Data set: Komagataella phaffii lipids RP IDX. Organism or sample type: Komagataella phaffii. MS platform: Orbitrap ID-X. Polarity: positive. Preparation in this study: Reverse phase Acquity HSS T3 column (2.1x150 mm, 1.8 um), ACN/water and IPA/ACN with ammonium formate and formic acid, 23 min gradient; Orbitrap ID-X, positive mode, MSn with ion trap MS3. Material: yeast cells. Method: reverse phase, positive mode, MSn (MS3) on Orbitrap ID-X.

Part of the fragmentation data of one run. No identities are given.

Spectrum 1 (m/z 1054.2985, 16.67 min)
355.070/1000
299.062/943
239.095/593
359.028/587
356.070/511
225.043/312
300.062/308
167.055/269
221.084/266
360.029/239
415.036/234
429.088/198
240.095/156
416.037/155
281.051/152
285.009/144
430.089/131
149.045/127
226.043/76
341.018/71
344.976/69
418.995/66

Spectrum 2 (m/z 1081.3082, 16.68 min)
305.145/1000
920.093/993
607.735/944
434.738/862
520.555/831
1035.815/807
163.992/707
128.852/663
134.076/575

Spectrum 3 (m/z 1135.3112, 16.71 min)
432.092/1000
431.096/968
357.039/749
433.129/659
358.059/613
359.110/401
434.035/383
342.967/357
344.002/288
430.088/271
356.020/259
342.041/249
344.998/229
435.057/213
328.936/187
506.074/176
360.119/164
326.934/162
507.063/154
346.095/149
341.046/144
429.138/138

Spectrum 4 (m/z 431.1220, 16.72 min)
73.013/1000
343.128/669
148.975/611
342.752/553
342.071/482
327.068/454
340.972/372
74.094/294
147.082/250
360.908/240
359.833/216
148.025/203
324.972/190
150.022/140
359.254/130
150.883/120
360.167/111
224.909/91
361.767/63
325.913/60
326.261/53
358.896/49

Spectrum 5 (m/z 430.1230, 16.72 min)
72.991/1000
341.058/705
149.004/479
146.982/267
324.871/175
342.969/139
341.852/135
326.994/133
358.978/109
342.238/87
325.929/80
73.913/77
150.097/65
148.043/61
360.135/52
207.079/48
325.236/42
344.650/38
343.656/30
91.039/29
75.034/22
209.060/21

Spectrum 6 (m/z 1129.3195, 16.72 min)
355.070/1000
299.062/743
359.028/619
239.095/516
221.084/425
356.070/402
225.043/386
429.088/336
357.068/322
360.029/242
149.045/242
300.062/209
361.026/204
281.051/200
341.018/185
415.036/174
431.087/169
430.089/169
285.010/162
301.059/144
167.055/136
240.096/116

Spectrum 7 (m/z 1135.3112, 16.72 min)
301.059/1000
357.068/938
361.026/728
358.068/699
239.095/571
359.066/570
241.092/558
299.062/485
356.070/458
300.062/437
355.070/422
225.042/404
362.026/363
433.085/356
432.087/355
363.024/348
227.040/337
360.028/329
302.060/311
167.055/309
431.087/308
359.028/285

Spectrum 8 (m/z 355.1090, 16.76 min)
73.033/1000
284.900/214
267.110/172
269.021/104
285.276/35

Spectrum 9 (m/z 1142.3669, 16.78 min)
369.160/1000
429.090/905
355.078/646
443.293/536
341.021/431
442.988/282
1006.016/231
1035.251/221
326.908/200
1072.260/200
1096.308/196
835.564/190
1034.938/183
1006.494/180
1039.766/173
1111.623/172
368.797/170
1051.388/163
1073.897/159
752.300/152
503.219/138
517.012/115

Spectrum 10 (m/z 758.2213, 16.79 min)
299.061/1000
415.036/448
359.028/401
355.070/277
429.089/273
239.094/229
167.055/218
147.111/193
147.103/142
281.051/138
225.043/136
147.095/104
149.045/100
221.084/94
219.095/92
344.976/89
262.758/77
147.120/77
241.984/73
191.041/68
202.063/65
134.086/52

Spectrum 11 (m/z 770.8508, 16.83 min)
634.934/1000
498.824/919
702.898/702
567.033/670
430.829/365
362.833/167
753.523/138
566.524/133
363.351/99
431.282/68
702.165/61
704.027/60
497.386/55
634.256/52
499.656/51
636.644/42
735.700/41
227.059/40
567.670/35
520.976/34
686.558/31
652.289/29

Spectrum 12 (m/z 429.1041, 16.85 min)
341.016/1000
147.010/571
148.989/424
359.087/141
341.935/111
325.012/109
74.001/57
326.147/48

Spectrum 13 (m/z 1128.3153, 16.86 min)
355.070/1000
299.062/818
359.028/733
239.095/627
356.070/453
225.043/391
429.088/380
360.029/298
221.084/271
167.055/258
430.089/225
300.062/218
415.036/184
285.009/157
149.045/135
240.095/130
281.051/128
416.037/116
226.043/82
418.995/79
295.103/76
341.018/74

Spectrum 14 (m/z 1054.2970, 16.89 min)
355.070/1000
299.061/788
359.028/512
239.095/476
225.043/251
429.088/227
221.084/213
415.037/210
167.055/190
281.051/138
285.009/124
149.045/91
418.995/82
344.975/68
295.102/65
341.018/64
503.105/50
373.081/40
227.022/32
475.005/25
358.929/25
600.195/24

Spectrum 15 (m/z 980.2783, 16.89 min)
299.061/1000
359.028/893
355.070/868
239.094/456
429.088/419
415.036/377
167.055/287
225.042/265
221.084/215
281.051/193
149.044/179
503.107/132
285.009/119
341.017/96
295.101/51
269.201/50
237.274/46
340.257/45
329.050/44
313.685/43
313.039/41
123.165/32

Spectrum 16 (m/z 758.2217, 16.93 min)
299.061/1000
359.028/534
415.036/325
429.088/275
355.070/232
503.106/186
239.095/165
281.051/160
225.042/116
167.055/91
344.976/90
149.045/83
221.084/81
614.327/77
210.900/71
512.452/64
249.911/62

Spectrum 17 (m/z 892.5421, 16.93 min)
875.598/1000
771.455/169
373.109/115
756.741/110
875.205/105
874.674/97
354.912/86
857.573/70
840.371/69
620.919/62
353.113/60
751.402/59
876.514/56
552.661/55
824.779/55
562.003/54
619.434/50
441.100/48
401.971/47
787.512/47
431.003/45
637.164/37

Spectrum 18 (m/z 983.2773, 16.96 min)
431.065/1000
341.095/674
342.957/601
283.033/583
432.131/509
505.088/462
357.039/435
504.136/389
507.136/372
429.029/371
325.954/367
281.100/350
282.092/330
433.141/325
355.988/320
506.115/317
960.705/307
503.066/292
328.799/255
344.814/216
848.028/201
341.903/192

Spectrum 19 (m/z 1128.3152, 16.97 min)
355.070/1000
299.062/857
359.029/796
239.095/685
225.043/404
356.070/397
429.089/340
221.084/334
360.029/284
430.090/282
167.055/266
300.062/237
285.010/194
415.037/193
341.018/142
416.036/135
149.045/131
281.051/129
240.096/121
344.977/89
295.103/85
418.995/77

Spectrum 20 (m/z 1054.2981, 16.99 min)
355.070/1000
299.061/783
239.094/479
359.028/459
415.036/288
167.055/230
225.042/225
221.084/199
429.089/187
281.051/170
285.009/146
149.044/99
344.976/83
295.103/79
418.996/70
341.018/69
373.080/42
450.435/36
820.747/34
369.121/33
556.317/31
400.986/30

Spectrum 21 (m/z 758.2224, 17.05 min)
299.061/1000
359.028/524
429.089/402
355.070/331
415.036/313
239.094/210
503.106/143
167.055/137
225.043/121
221.085/114
281.051/113
576.330/77
295.104/76
226.136/73
424.498/69
344.975/67
207.758/58
131.988/57
128.839/54
105.103/52
142.961/50
96.919/45

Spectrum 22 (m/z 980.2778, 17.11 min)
299.062/1000
359.028/911
355.070/689
239.095/422
429.089/411
225.043/291
415.036/262
167.055/216
281.051/207
221.084/168
285.009/129
149.045/128
341.019/104
344.975/67
295.103/56
943.051/55
240.278/52
850.899/52
269.764/49
250.858/48
238.973/45
227.952/45

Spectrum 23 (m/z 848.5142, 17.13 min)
831.587/1000
727.438/146
831.021/101
813.479/83
832.328/72
311.100/68
373.141/67
579.491/49
451.186/45
549.662/41
691.388/40
577.495/37
773.983/35
417.297/33
589.491/32
781.271/31
277.212/30
623.669/30
732.588/30
788.689/29
768.296/29
367.344/27

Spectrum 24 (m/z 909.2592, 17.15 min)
431.089/1000
354.996/610
892.556/587
431.980/542
342.992/417
341.101/360
433.014/298
341.992/275
345.055/273
893.783/250
788.313/241
357.009/220
282.950/188
430.233/165
328.149/158
429.927/158
887.398/142
343.875/141
893.470/135
839.650/132
786.573/123
325.979/122

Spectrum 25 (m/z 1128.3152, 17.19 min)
355.070/1000
299.061/771
359.028/619
239.095/525
356.070/376
429.088/344
225.043/312
221.084/309
360.029/268
167.055/228
430.089/226
300.061/172
415.037/158
281.051/156
416.037/150
285.009/119
149.044/115
226.043/112
240.095/104
344.976/85
341.016/75
222.084/69

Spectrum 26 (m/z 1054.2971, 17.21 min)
355.070/1000
299.061/639
359.028/519
239.095/452
225.043/251
415.036/232
221.084/204
429.088/194
167.055/174
285.009/154
281.051/104
149.045/96
344.976/69
295.103/60
359.051/50
736.248/42
255.235/37
786.627/35
203.211/35
208.990/29
157.001/26
130.890/22

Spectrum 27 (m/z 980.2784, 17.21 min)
299.061/1000
355.070/708
359.028/567
300.062/503
239.094/435
356.070/326
430.089/318
360.029/312
225.042/284
429.088/284
415.037/236
221.084/224
167.055/216
416.037/178
281.051/167
149.044/153
341.018/124
240.096/104
940.901/98
743.118/97
317.247/92
598.868/82

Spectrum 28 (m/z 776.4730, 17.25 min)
133.086/1000
551.320/862
655.658/633
315.734/630
496.844/604
572.399/601
516.882/597
105.069/585
444.405/577
223.098/494
122.999/400
111.152/398
121.128/386
89.059/336

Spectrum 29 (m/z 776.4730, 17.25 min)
759.446/1000
655.392/847
551.244/144
759.886/134
741.504/132
640.635/89
708.744/78
477.174/70
758.590/69
355.181/65
591.318/60
655.913/51
504.825/50
730.788/50
329.128/49
760.760/39
463.292/37
281.065/34
373.205/32
572.582/32
520.418/31
503.192/31

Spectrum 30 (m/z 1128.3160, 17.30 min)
355.070/1000
299.061/826
359.028/807
239.095/616
356.071/531
225.043/377
429.088/331
360.029/318
221.084/304
167.055/278
430.089/238
285.009/216
415.036/215
300.062/214
149.045/157
281.051/141
416.036/97
341.018/95
240.096/93
295.103/78
222.084/73
418.996/72

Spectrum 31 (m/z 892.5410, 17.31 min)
875.567/1000
373.219/220
857.584/219
771.408/169
787.398/73
875.047/65
756.825/65
355.280/63
630.789/62
567.394/61
268.933/60
353.111/56
399.324/53
797.539/51
853.328/49
417.219/49
484.126/46
486.194/46
548.500/45
265.052/44
637.424/44
397.083/43

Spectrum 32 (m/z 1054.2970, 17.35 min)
355.070/1000
299.061/825
359.028/488
239.095/400
415.036/253
429.088/237
225.042/197
221.084/164
167.055/153
285.009/128
281.051/113
341.017/111
149.045/107
344.976/96
342.729/54
418.996/53
611.359/47
588.883/47
788.607/44
332.833/42
210.089/40
150.920/37

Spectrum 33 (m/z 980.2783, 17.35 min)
299.061/1000
355.069/693
359.028/670
239.095/559
415.036/310
429.088/300
225.042/253
221.084/229
167.055/226
341.018/131
344.977/127
281.050/112
285.009/111
149.045/99
657.242/78
555.055/71
323.894/65
745.028/61
642.666/61
290.775/61
511.195/60
550.666/57

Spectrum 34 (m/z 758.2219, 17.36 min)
299.061/1000
359.028/697
415.037/447
429.089/309
239.094/273
355.069/251
167.055/167
503.107/150
225.043/137
281.051/105
236.180/88
221.084/86
419.453/81
544.059/76
733.257/76
185.065/68
189.019/63
160.153/60
109.144/54
117.114/53
140.166/52
95.047/37

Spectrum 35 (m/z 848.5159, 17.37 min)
831.564/1000
727.500/176
831.111/106
353.214/85
832.493/74
373.246/61
699.519/59
743.549/52
635.773/47
712.901/44
813.604/41
309.180/40
575.660/37
802.325/32
311.107/30
824.001/28
596.342/27
551.519/27
779.890/26
506.800/25
802.899/24
822.078/23

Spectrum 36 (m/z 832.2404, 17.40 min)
355.070/1000
299.061/474
239.095/321
415.035/246
359.028/197
221.084/172
429.088/116
281.052/104
225.043/99
344.975/76
466.755/71
250.184/70
269.332/69
694.262/68
167.055/60
133.086/60
150.141/59
175.825/57
166.864/56
103.024/47
115.922/44
101.897/39

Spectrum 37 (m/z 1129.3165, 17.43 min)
355.070/1000
359.028/907
239.095/898
299.062/896
356.071/493
357.068/397
167.055/391
225.043/355
361.026/277
429.089/274
300.062/264
360.029/259
285.010/189
240.096/186
431.086/173
221.084/171
416.039/167
301.059/150
281.051/150
430.088/145
417.035/129
149.045/129

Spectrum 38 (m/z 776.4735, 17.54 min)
759.454/1000
655.388/675
741.421/174
551.391/143
760.473/52
760.114/50
708.705/49
477.550/41
572.825/39
437.001/36
758.033/35
655.978/33
640.710/33
327.088/31
758.395/31
697.548/30
550.865/28
373.372/27
641.175/22
504.853/22
676.202/22
591.377/22

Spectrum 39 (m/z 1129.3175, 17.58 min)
355.070/1000
299.061/835
239.095/673
359.028/575
225.043/550
356.070/401
429.089/358
167.055/356
357.068/338
221.084/333
360.028/301
300.062/263
361.027/207
415.036/191
430.089/181
418.995/162
431.087/157
301.059/157
417.034/132
149.045/132
240.096/121
281.052/117

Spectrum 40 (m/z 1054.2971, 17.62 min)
355.070/1000
299.062/829
239.095/529
356.071/491
359.029/381
225.043/280
429.089/249
360.029/220
300.062/220
415.036/194
285.009/188
221.084/182
167.055/170
149.045/132
430.090/125
281.052/110
240.095/104
1033.748/75
249.789/73
416.037/73
228.808/71
236.290/70

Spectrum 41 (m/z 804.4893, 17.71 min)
89.059/1000
133.086/998
225.127/912
105.070/864
537.023/583
234.980/522
190.820/478
155.116/444

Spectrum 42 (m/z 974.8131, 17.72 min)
702.871/1000
838.747/868
770.866/619
634.915/393
906.877/311
566.827/284
498.863/254
430.813/224
956.996/105
957.610/92
702.477/77
893.716/67
565.822/57
915.097/54
362.876/51
802.351/51
904.983/49
431.858/48
906.453/39
928.970/37
635.400/36
428.923/36

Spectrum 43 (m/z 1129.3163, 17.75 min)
355.070/1000
299.061/896
359.028/800
239.094/777
225.042/515
357.067/465
429.088/417
356.070/410
221.084/328
167.055/293
360.027/281
430.089/260
361.026/253
415.037/245
300.062/229
431.086/214
149.044/173
240.095/143
301.059/137
281.050/133
691.636/108
285.008/101

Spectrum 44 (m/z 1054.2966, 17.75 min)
299.061/1000
355.069/873
359.028/643
356.070/562
239.094/502
221.084/351
300.061/332
415.035/303
360.028/254
225.043/230
285.010/225
429.088/221
167.055/196
281.050/194
149.044/173
416.036/168
240.095/148
418.994/114
430.088/111
929.485/102
285.724/101
396.688/96

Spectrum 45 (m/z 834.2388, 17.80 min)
355.107/1000
356.050/873
357.106/648
281.059/410
283.001/305
267.032/304
431.048/204
268.965/172
430.058/155
505.096/127
817.490/123
816.518/112
416.124/109
822.383/97
765.696/93
698.631/78
816.931/74
504.120/70
696.970/69
281.966/65
326.911/61
503.073/60

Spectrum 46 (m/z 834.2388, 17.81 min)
355.070/1000
357.067/407
299.062/387
239.095/212
496.712/174
502.819/171
418.308/166
206.029/143
176.790/143
107.916/92

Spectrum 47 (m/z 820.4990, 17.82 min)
803.605/1000
699.497/685
684.757/197
785.520/175
548.883/148
595.322/129
752.929/124
616.954/89
477.287/82
635.475/74
505.049/72
489.055/52
802.707/48
752.624/47
415.079/46
655.353/45
759.549/42
784.763/40
567.225/39
373.422/37
611.352/33
804.482/32

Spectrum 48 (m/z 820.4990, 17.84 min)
226.951/1000
329.189/946
270.881/778
133.086/770
547.593/755
242.002/724
257.726/721
166.994/691
254.006/654
217.978/649
127.169/517
133.913/478
98.905/448
101.852/383
98.966/349

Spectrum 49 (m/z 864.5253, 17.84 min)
743.473/1000
847.589/893
829.518/128
639.551/110
477.394/104
417.159/97
699.388/70
841.095/53
547.184/50
848.295/48
373.072/47
397.393/47
661.172/45
841.899/43
791.547/42
429.791/42
621.374/42
281.182/38
567.515/37
297.112/34
454.427/33
770.942/33

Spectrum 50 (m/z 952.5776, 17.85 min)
147.108/1000
147.116/402
939.490/377
491.455/337
375.147/328
466.473/302
165.092/297
395.971/293
322.806/291
611.811/286
147.101/260
238.128/240
133.137/233
105.070/224
98.103/155

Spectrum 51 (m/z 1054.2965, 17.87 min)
355.070/1000
299.061/716
239.095/473
359.028/459
225.042/226
415.036/223
429.089/219
221.084/216
167.055/215
149.044/137
281.052/124
285.010/104
295.105/56
509.606/53
255.914/50
414.797/49
560.444/49
225.134/47
177.912/41

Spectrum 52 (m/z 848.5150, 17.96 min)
831.527/1000
727.403/269
373.266/191
832.002/102
832.425/77
831.050/67
839.511/53
836.488/52
371.433/52
712.103/51
779.820/47
265.158/45
643.088/40
825.733/38
507.952/37
787.326/36
507.417/34
699.471/33
830.691/32
460.881/32
419.298/31
481.074/30

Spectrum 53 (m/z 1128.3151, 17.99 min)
355.069/1000
299.061/743
359.028/693
239.094/553
225.043/409
356.070/313
429.089/298
360.028/283
221.084/264
167.055/258
430.090/193
285.009/176
415.037/165
300.062/121
149.045/115
281.051/112
341.018/105
416.036/89
694.692/66
494.000/64
601.106/64
593.741/62

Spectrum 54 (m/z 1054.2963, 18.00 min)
299.062/1000
355.070/981
239.095/693
359.028/581
356.071/486
221.084/392
300.061/363
225.043/341
415.037/319
360.029/260
429.088/257
281.051/237
167.055/222
430.089/216
240.095/186
285.009/141
418.994/129
149.045/121
808.322/105
341.019/98
838.497/98
282.048/95

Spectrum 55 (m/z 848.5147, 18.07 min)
831.558/1000
727.400/169
373.327/110
595.300/61
353.234/59
712.925/51
417.043/50
813.485/45
712.096/34
626.997/33
831.148/32
309.203/30
549.317/28
372.859/27
445.308/26
245.197/25
355.093/24
447.218/24
517.759/23
812.622/23
576.846/22
505.147/21

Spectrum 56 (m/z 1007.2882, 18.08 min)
896.374/1000
730.757/968
309.268/885
398.155/867
627.436/854
260.851/836
314.109/799
293.785/736
166.049/689
116.996/642
118.933/560
101.126/390

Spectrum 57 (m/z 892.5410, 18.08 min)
875.602/1000
771.549/240
372.948/100
327.247/92
876.558/82
503.050/75
874.955/74
373.379/71
417.240/66
760.957/63
756.823/62
489.279/61
739.379/60
824.646/50
441.118/49
485.336/49
309.327/47
329.167/45
566.850/43
832.414/42
876.051/39
856.555/37

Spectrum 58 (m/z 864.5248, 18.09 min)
847.519/1000
743.505/978
477.330/148
829.488/142
329.225/119
611.229/107
848.079/107
639.311/86
415.183/83
796.538/79
373.170/70
699.379/64
848.543/63
826.566/61
744.349/59
447.135/46
566.122/44
796.907/44
828.919/44
463.393/42
738.497/42
741.400/38

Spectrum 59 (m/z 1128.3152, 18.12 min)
355.070/1000
239.095/776
359.028/701
299.061/590
356.070/503
225.043/433
167.055/330
360.029/321
429.089/298
430.088/223
149.045/181
300.061/177
285.010/167
281.051/154
415.036/152
416.039/135
221.085/124
341.018/121
240.096/102
712.467/96
344.975/85
774.268/80

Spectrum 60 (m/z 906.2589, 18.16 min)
429.088/1000
355.069/972
359.028/825
226.951/528
239.094/507
299.061/457
362.925/322
415.037/255
430.913/191
285.009/166
341.018/163
225.042/151
731.936/151
221.084/141
167.055/132
626.012/123
281.050/123
169.177/102
129.973/85
104.872/82
105.977/72
99.040/67
